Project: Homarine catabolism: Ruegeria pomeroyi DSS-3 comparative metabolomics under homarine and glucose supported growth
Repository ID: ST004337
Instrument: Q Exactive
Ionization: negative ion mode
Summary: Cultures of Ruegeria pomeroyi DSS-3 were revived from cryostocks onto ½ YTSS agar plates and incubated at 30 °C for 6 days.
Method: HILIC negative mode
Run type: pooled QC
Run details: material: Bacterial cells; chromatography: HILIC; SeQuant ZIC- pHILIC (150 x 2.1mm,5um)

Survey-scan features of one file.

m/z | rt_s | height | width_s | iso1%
149.0459 | 175 | 1.2e5 | 9 | -
108.0191 | 175 | 1.2e5 | 8 | -
162.0777 | 175 | 1.2e5 | 7 | -
190.0728 | 175 | 1.0e5 | 10 | -
161.0824 | 175 | 9.2e4 | 10 | -
173.0458 | 175 | 8.8e4 | 8 | -
225.0890 | 175 | 8.4e4 | 42 | -
160.0508 | 175 | 7.6e4 | 9 | -
174.0777 | 175 | 7.5e4 | 14 | -
84.0191 | 175 | 6.8e4 | 16 | -
158.0715 | 175 | 6.6e4 | 7 | -
183.0669 | 175 | 6.2e4 | 29 | -
210.0782 | 175 | 6.2e4 | 14 | -
191.0933 | 175 | 6.1e4 | 21 | -
84.0443 | 175 | 6.0e4 | 7 | -
138.0299 | 175 | 5.4e4 | 29 | -
201.0772 | 175 | 5.2e4 | 17 | -
122.0237 | 175 | 4.3e4 | 6 | -
108.0555 | 176 | 1.8e5 | 16 | -
126.0297 | 176 | 4.7e4 | 18 | -
79.0289 | 176 | 4.1e4 | 17 | -
230.1046 | 176 | 4.0e4 | 9 | -
158.9108 | 176 | 4.0e4 | 26 | -
61.0007 | 177 | 2.4e5 | 45 | -
474.2865 | 177 | 5.2e4 | 13 | -
127.0502 | 178 | 6.0e4 | 26 | -
139.0503 | 178 | 5.0e4 | 12 | -
151.0504 | 178 | 4.8e4 | 9 | -
272.8834 | 178 | 4.4e4 | 33 | -
156.9433 | 178 | 4.3e4 | 8 | -
325.1845 | 179 | 6.3e4 | 30 | -
160.9106 | 179 | 4.9e4 | 17 | -
61.0265 | 180 | 4.6e4 | 10 | -
82.9597 | 180 | 4.2e4 | 10 | -
133.9907 | 180 | 4.2e4 | 7 | -
148.0619 | 181 | 6.5e4 | 35 | -
152.0457 | 181 | 5.8e4 | 30 | -
123.9009 | 182 | 4.6e4 | 6 | -
92.0323 | 182 | 4.5e4 | 18 | -
142.0401 | 183 | 4.7e4 | 12 | -
84.0443 | 183 | 4.2e4 | 15 | -
226.9716 | 184 | 5.5e4 | 35 | -
85.0395 | 184 | 5.0e4 | 57 | -
286.9120 | 184 | 3.7e4 | 7 | -
87.0439 | 185 | 2.0e5 | 231 | -
99.0188 | 185 | 1.7e5 | 34 | -
125.0345 | 185 | 1.1e5 | 45 | -
94.0398 | 185 | 5.0e4 | 21 | -
61.0094 | 185 | 4.2e4 | 8 | -
136.9904 | 188 | 8.3e4 | 17 | -
156.9432 | 188 | 4.3e4 | 19 | -
128.0534 | 189 | 7.1e4 | 21 | -
164.0457 | 189 | 6.0e4 | 13 | -
130.0631 | 190 | 2.7e5 | 17 | -
233.0664 | 190 | 2.0e5 | 21 | -
130.0568 | 191 | 5.0e4 | 11 | -
61.0167 | 192 | 9.7e4 | 11 | -
210.0782 | 192 | 6.6e4 | 21 | -
204.0886 | 192 | 5.4e4 | 5 | -
146.0543 | 192 | 5.0e4 | 12 | -
228.0886 | 192 | 4.5e4 | 10 | -
250.1448 | 192 | 3.8e4 | 22 | -
140.0455 | 193 | 5.2e4 | 27 | -
93.0446 | 194 | 4.2e4 | 10 | -
139.0503 | 195 | 5.3e4 | 18 | -
357.0617 | 195 | 5.2e4 | 26 | -
72.9918 | 195 | 3.9e4 | 18 | -
185.0826 | 198 | 7.6e4 | 6 | -
201.0775 | 198 | 4.1e4 | 7 | -
184.0621 | 199 | 7.5e4 | 19 | -
108.0385 | 199 | 5.7e4 | 33 | -
122.0236 | 199 | 5.5e4 | 36 | -
178.0265 | 199 | 5.5e4 | 8 | -
195.9053 | 199 | 5.5e4 | 57 | -
61.0041 | 202 | 6.5e4 | 9 | -
88.9868 | 202 | 4.5e4 | 5 | -
61.0164 | 203 | 1.7e5 | 14 | -
90.0085 | 203 | 1.6e5 | 14 | -
172.0621 | 203 | 1.5e5 | 18 | -
89.0133 | 203 | 8.5e4 | 13 | -
112.0392 | 203 | 6.8e4 | 43 | -
94.0286 | 203 | 6.1e4 | 59 | -
158.0716 | 203 | 5.1e4 | 20 | -
156.0558 | 203 | 5.1e4 | 17 | -
142.0401 | 203 | 4.2e4 | 24 | -
95.0602 | 204 | 4.1e4 | 18 | -
169.0690 | 205 | 1.4e5 | 18 | -
152.0456 | 205 | 5.6e4 | 8 | -
127.0502 | 205 | 5.3e4 | 7 | -
110.0348 | 206 | 2.7e5 | 14 | -
66.0085 | 206 | 2.6e5 | 5 | -
124.0505 | 206 | 2.6e5 | 9 | -
159.0668 | 206 | 2.0e5 | 11 | -
93.0082 | 206 | 1.3e5 | 17 | -
69.0082 | 206 | 1.2e5 | 8 | -
116.0243 | 206 | 8.9e4 | 23 | -
112.0141 | 206 | 5.7e4 | 64 | -
132.0193 | 206 | 5.1e4 | 10 | -
79.0289 | 206 | 4.8e4 | 17 | -
92.0323 | 207 | 5.7e4 | 17 | -
